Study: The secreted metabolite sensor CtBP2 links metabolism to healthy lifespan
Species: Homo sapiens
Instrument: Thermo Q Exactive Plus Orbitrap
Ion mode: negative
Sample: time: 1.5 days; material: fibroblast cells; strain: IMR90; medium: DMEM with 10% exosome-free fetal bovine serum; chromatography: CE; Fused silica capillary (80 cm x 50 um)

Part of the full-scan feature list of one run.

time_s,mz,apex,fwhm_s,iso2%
167,500.809,5.7e3,2,-
167,300.885,5.7e3,3,-
167,402.833,5.5e3,4,-
167,238.910,1.4e4,4,-
167,176.936,1.0e4,2,-
167,158.944,1.0e4,6,-
167,276.866,9.3e3,5,-
167,456.846,9.3e3,7,-
167,134.973,6.7e3,9,-
167,180.952,6.2e3,9,-
167,478.828,5.4e3,5,-
167,294.905,5.3e3,9,-
167,240.890,5.1e3,4,-
167,374.843,5.0e3,6,-
168,216.928,6.4e4,15,-
168,94.981,3.2e4,4,-
168,108.996,2.2e4,4,-
168,336.887,2.1e4,7,-
168,214.939,1.5e4,10,-
168,236.921,5.6e3,5,-
169,76.970,1.2e4,3,-
169,434.864,1.2e4,12,-
169,136.962,1.0e4,9,-
169,352.861,9.9e3,13,-
169,472.820,7.6e3,7,-
170,314.905,2.5e4,20,-
170,198.918,5.6e3,11,-
170,176.936,1.9e4,3,-
170,450.838,7.2e3,13,-
171,94.980,3.3e4,3,-
171,75.561,1.7e4,6,-
171,532.840,8.0e3,13,-
172,176.936,2.1e4,3,-
172,174.947,3.1e4,7,-
172,232.902,1.6e4,20,-
172,330.879,8.2e3,20,-
175,412.882,1.7e4,19,-
175,548.814,5.5e3,10,-
176,108.996,3.1e4,10,-
177,141.017,8.7e4,15,-
177,76.970,1.5e4,2,-
178,510.859,1.1e4,16,-
178,428.856,7.6e3,16,-
178,98.974,6.4e3,4,-
179,176.936,2.4e4,8,-
179,76.970,1.5e4,8,-
180,174.992,2.7e4,4,-
180,254.959,2.0e4,4,-
180,330.870,1.6e4,4,-
180,194.937,1.2e4,2,-
180,214.883,1.1e4,4,-
180,189.008,1.0e4,3,-
180,218.006,9.3e3,4,-
180,428.847,8.5e3,5,-
180,292.915,7.0e3,4,-
180,526.824,6.9e3,4,-
180,152.927,6.8e3,4,-
180,250.904,5.4e3,4,-
180,236.948,4.9e3,3,-
181,146.997,5.7e3,3,-
181,194.938,1.1e4,3,-
182,156.991,1.6e4,15,-
183,254.913,5.0e3,13,-
184,75.561,1.7e4,9,-
184,94.981,3.9e4,15,-
184,176.936,2.5e4,3,-
184,236.902,8.0e3,6,-
185,586.854,5.4e3,5,-
185,292.923,8.7e4,15,-
185,488.877,1.1e4,6,-
185,334.879,7.8e3,6,-
185,608.836,7.1e3,6,-
185,158.925,6.7e3,18,-
185,610.800,6.2e3,4,-
186,390.900,3.6e4,12,-
186,176.936,2.7e4,2,-
186,512.822,9.0e3,5,-
186,76.970,1.3e4,5,-
187,222.134,7.9e4,2,-
188,178.960,5.3e4,8,-
188,343.037,3.1e4,4,23
188,320.971,2.2e4,5,30
188,256.937,1.5e4,10,-
188,157.035,1.1e4,6,-
188,239.982,1.0e4,7,-
188,179.961,7.2e3,9,-
188,273.031,6.9e3,5,-
188,358.927,6.5e3,5,31
188,283.028,6.1e3,6,-
188,294.982,6.1e3,10,-
188,194.940,5.3e3,7,-
188,238.981,7.7e4,7,15
188,117.004,2.1e4,7,15
188,301.026,1.9e4,5,31
188,160.016,1.2e4,7,-
188,131.020,8.8e3,8,-
188,260.963,8.3e3,6,-
189,159.015,1.0e5,8,15
189,202.026,7.1e4,7,7
189,236.992,5.7e4,9,15
189,258.926,1.9e4,9,-
189,194.981,1.6e4,10,15
189,259.016,6.4e3,5,-
189,312.903,6.0e3,9,-
189,198.905,2.8e4,11,-
189,276.937,2.5e4,10,-
189,173.030,1.3e4,9,-
189,152.971,9.7e3,10,-
189,278.961,7.7e3,5,-
190,314.893,2.9e4,15,-
190,274.906,9.2e3,7,-
190,372.883,5.7e3,6,-
190,336.874,5.4e3,7,-
190,136.949,1.3e4,12,-
190,180.958,8.9e3,8,-
190,434.839,6.6e3,6,32
191,216.916,1.3e4,12,16
191,214.927,1.2e4,11,-
191,234.926,1.1e4,13,-
191,76.970,1.1e4,2,-
191,150.965,7.2e3,10,-
191,296.882,7.2e3,13,-
191,555.994,5.6e3,5,-
192,316.890,5.0e3,10,-
193,532.816,6.1e3,5,-
194,195.077,1.1e5,2,-
194,255.002,1.5e4,2,-
194,76.970,1.4e4,2,-
194,352.979,1.2e4,2,-
194,244.985,5.9e3,54,-
195,434.851,5.6e3,8,-
196,412.869,2.2e4,10,-
196,532.828,5.3e3,10,-
197,238.981,2.9e4,4,-
197,510.846,1.3e4,15,-
198,94.981,3.9e4,6,-
199,108.996,3.2e4,20,-
199,176.936,2.5e4,3,-
199,608.823,7.0e3,15,-
199,75.561,1.7e4,10,-
200,94.981,4.0e4,6,-
201,174.947,3.7e4,16,-
201,158.925,8.2e3,11,-
202,176.936,3.0e4,4,-
202,216.928,1.8e4,30,-
202,76.970,1.5e4,8,-
203,314.905,1.1e4,28,-
207,608.835,6.0e3,16,-
208,73.029,1.1e4,88,-
209,108.996,2.8e4,2,-
210,80.963,4.9e3,12,-
210,75.561,1.8e4,12,-
210,76.970,1.4e4,3,-
210,412.882,1.1e4,21,-
210,510.858,8.8e3,20,-
211,94.981,4.7e4,7,-
212,254.913,6.5e3,22,-
212,238.981,5.1e3,7,-
212,334.879,1.4e4,19,-
212,352.890,5.0e3,21,-
213,98.974,6.4e3,6,-
214,292.923,1.1e5,23,-
214,390.900,5.2e4,20,-
214,75.561,1.8e4,16,-
214,76.970,1.7e4,8,-
214,512.822,1.7e4,16,-
214,414.845,5.4e3,15,-
214,176.936,3.2e4,15,-
216,94.981,4.5e4,9,-
216,488.877,2.7e4,19,-
216,432.856,7.9e3,19,-
217,610.799,1.8e4,14,-
218,586.854,1.3e4,17,-
218,236.902,1.1e4,22,-
219,243.075,2.0e5,2,-
219,146.101,1.4e5,2,-
219,241.086,4.2e4,2,-
219,682.014,4.0e4,4,-
219,265.057,3.0e4,2,-
219,145.096,1.6e4,3,-
219,313.185,1.6e4,2,-
219,683.111,1.5e4,2,-
219,145.101,1.0e4,2,-
219,281.031,7.2e3,2,-
219,147.102,6.7e3,2,-
219,227.101,6.4e3,2,-
219,363.033,5.3e3,2,-
220,159.114,1.2e5,2,-
220,257.091,1.1e4,2,-
221,634.982,7.8e3,2,-
221,176.936,2.8e4,4,-
221,76.970,1.8e4,4,-
221,488.877,1.1e4,2,-
221,610.799,8.1e3,3,-
221,512.822,6.8e3,3,-
222,263.097,2.0e4,2,-
222,445.192,1.5e5,2,-
222,347.216,9.6e4,2,-
222,543.169,9.2e4,2,-
222,174.101,1.6e4,2,-
